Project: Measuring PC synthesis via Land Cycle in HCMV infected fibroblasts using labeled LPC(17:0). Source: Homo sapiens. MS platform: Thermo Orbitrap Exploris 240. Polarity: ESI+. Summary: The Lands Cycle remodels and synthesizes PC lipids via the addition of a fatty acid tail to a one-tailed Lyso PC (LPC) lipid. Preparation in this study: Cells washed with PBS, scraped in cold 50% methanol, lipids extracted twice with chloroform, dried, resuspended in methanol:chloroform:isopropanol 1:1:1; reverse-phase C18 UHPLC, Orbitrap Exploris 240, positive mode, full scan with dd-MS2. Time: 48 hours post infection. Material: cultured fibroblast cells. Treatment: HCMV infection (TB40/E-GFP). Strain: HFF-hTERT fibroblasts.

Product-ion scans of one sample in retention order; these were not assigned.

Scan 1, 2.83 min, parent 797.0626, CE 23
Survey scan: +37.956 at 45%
Product m/z:
600.1205 599.1155 249.2376 220.9351 181.9303 114.0802 108.8861 97.8927
int:
17 100 10 34 8 9 9 10

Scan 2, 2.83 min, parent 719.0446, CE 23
Product m/z:
719.0463 599.1154 142.9385
int:
3 100 8

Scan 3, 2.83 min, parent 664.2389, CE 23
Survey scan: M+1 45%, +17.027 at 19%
Product m/z:
577.1334 561.5698 544.4324 501.7745 499.7312 436.1532 194.2103 193.0497 191.0550 109.9981
int:
97 72 54 56 70 66 59 100 54 62

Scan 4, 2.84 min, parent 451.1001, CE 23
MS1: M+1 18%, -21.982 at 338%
Product m/z:
451.0996 443.6515 258.8290 253.1178 214.1219 151.0716 120.8905 76.9895
int:
100 1 1 1 1 1 1 1

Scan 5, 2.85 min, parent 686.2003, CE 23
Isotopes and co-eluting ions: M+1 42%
Product m/z:
686.1954 601.1229 431.0862 430.0894 429.0885 361.0262 360.0292 359.0285 357.0662 356.0715 355.0693 239.0946 225.0437 73.0466
int:
23 14 100 36 48 29 11 20 32 22 39 19 10 9

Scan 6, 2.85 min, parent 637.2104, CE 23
Product m/z:
621.1604 620.1851 530.7170 381.3060 378.6907
int:
39 100 10 8 9

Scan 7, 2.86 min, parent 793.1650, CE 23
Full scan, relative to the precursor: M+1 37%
Product m/z:
793.1638 599.1126 216.9225 188.1399 176.1361 175.1329 133.0862 118.0942 117.0909
int:
100 3 1 1 1 2 1 1 2

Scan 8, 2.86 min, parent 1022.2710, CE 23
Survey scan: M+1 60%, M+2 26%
Product m/z:
1007.2508 1006.2493 600.1219 599.1141 430.1212 386.0969 385.0929 193.0495
int:
100 13 4 11 4 4 6 9

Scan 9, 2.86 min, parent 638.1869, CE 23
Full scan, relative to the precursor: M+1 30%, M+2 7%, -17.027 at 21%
Product m/z:
621.1592 577.1356
int:
100 3

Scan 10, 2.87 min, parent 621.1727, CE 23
Product m/z:
577.1334 237.0754 193.0494 149.0232
int:
100 13 54 15

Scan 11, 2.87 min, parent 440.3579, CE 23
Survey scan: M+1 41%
Product m/z:
311.1299 202.0655 187.9230 153.8448 145.0643 98.0490
int:
100 16 9 8 10 9

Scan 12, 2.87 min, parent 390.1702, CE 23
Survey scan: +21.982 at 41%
Product m/z:
369.6529 366.7021 363.4022 268.0972 215.0843 148.1083 105.0336 72.9253 72.8818 53.9676
int:
19 20 20 100 19 17 32 18 26 19

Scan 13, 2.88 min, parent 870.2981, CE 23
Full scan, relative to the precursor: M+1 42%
Product m/z:
599.1161 541.5841 276.1015 238.9823 221.0146 171.9214 143.0352 124.9423 102.1277
int:
15 6 6 6 6 6 6 6 100

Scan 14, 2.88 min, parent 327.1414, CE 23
Product m/z:
327.1413 148.8632 68.9602
int:
100 1 2

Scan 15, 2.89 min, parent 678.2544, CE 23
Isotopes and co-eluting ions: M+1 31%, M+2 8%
Product m/z:
540.8930 320.3015 222.9419 164.9998 102.1278 74.9315
int:
80 67 87 74 100 68

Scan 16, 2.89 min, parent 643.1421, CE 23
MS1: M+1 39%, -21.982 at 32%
Product m/z:
643.1416 202.0656
int:
100 1

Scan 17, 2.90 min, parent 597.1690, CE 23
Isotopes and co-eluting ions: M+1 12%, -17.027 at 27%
Product m/z:
580.8140 580.1417 579.1361 513.2197 384.8715 359.9825 220.1595 72.0062 70.0288
int:
5 100 9 6 6 5 6 4 4

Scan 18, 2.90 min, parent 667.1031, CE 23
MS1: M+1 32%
Product m/z:
599.1153 238.1425 184.0737 150.9514 143.9800 137.1028 105.9316 94.0880 90.9766
int:
100 6 5 4 5 6 4 5 23

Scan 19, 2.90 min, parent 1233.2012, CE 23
Product m/z:
1198.2847 791.1654 657.0750 600.1190 599.1152 521.4038 459.6992 429.1189 385.0939 237.0760
int:
6 6 10 25 100 5 4 5 4 10

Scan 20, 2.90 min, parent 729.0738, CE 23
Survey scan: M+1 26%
Product m/z:
600.1180 599.1154
int:
7 100

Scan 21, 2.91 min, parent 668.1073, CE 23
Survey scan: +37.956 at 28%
Product m/z:
600.1194 454.9193 347.6834 298.0601 103.9699 73.0648
int:
100 14 12 14 12 21

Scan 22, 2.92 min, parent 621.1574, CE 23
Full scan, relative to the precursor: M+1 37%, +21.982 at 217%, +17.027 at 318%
Product m/z:
621.1599 578.1381 577.1340 237.0757 193.0496 149.0233
int:
100 1 14 2 7 2

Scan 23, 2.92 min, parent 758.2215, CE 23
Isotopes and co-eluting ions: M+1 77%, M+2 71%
Product m/z:
503.1064 475.0033 429.0886 415.0366 359.0285 355.0699 341.0179 299.0617 281.0511 239.0950 225.0432 221.0843 167.0554 149.0449
int:
61 8 78 41 39 51 13 100 36 17 10 15 9 12

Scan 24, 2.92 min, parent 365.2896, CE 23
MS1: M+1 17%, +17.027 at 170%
Product m/z:
263.7351 113.8442 80.0320 62.9137
int:
100 91 84 91

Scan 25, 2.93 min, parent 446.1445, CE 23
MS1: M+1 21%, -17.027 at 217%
Product m/z:
407.1983 239.7670 207.1122 174.8489 100.9014
int:
91 95 100 93 96

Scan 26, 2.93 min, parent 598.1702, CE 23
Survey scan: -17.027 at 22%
Product m/z:
581.1445 536.2899 464.8902 441.7812 408.8422 286.3531 232.1245 130.1442
int:
100 54 52 56 47 52 69 47

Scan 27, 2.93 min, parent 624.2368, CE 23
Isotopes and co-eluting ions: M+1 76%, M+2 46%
Product m/z:
606.8152 527.1255 443.7537 388.9425 306.2790 223.0724 175.9507 92.0251 89.0397
int:
93 90 88 93 100 90 88 83 88

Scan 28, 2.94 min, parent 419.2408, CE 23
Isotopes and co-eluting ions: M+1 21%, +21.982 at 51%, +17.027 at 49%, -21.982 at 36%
Product m/z:
419.2400 363.1723 323.7755 323.2400 259.8619 206.1435
int:
100 4 3 2 2 2

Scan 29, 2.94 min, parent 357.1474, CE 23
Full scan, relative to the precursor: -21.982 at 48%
Product m/z:
357.1471 287.0081 99.0510 66.0707
int:
100 5 3 4

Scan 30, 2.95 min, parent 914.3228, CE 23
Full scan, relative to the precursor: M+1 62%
Product m/z:
614.7546 601.1125 600.1217 599.1147 334.2963 278.8943 102.1277
int:
3 4 4 17 3 5 100
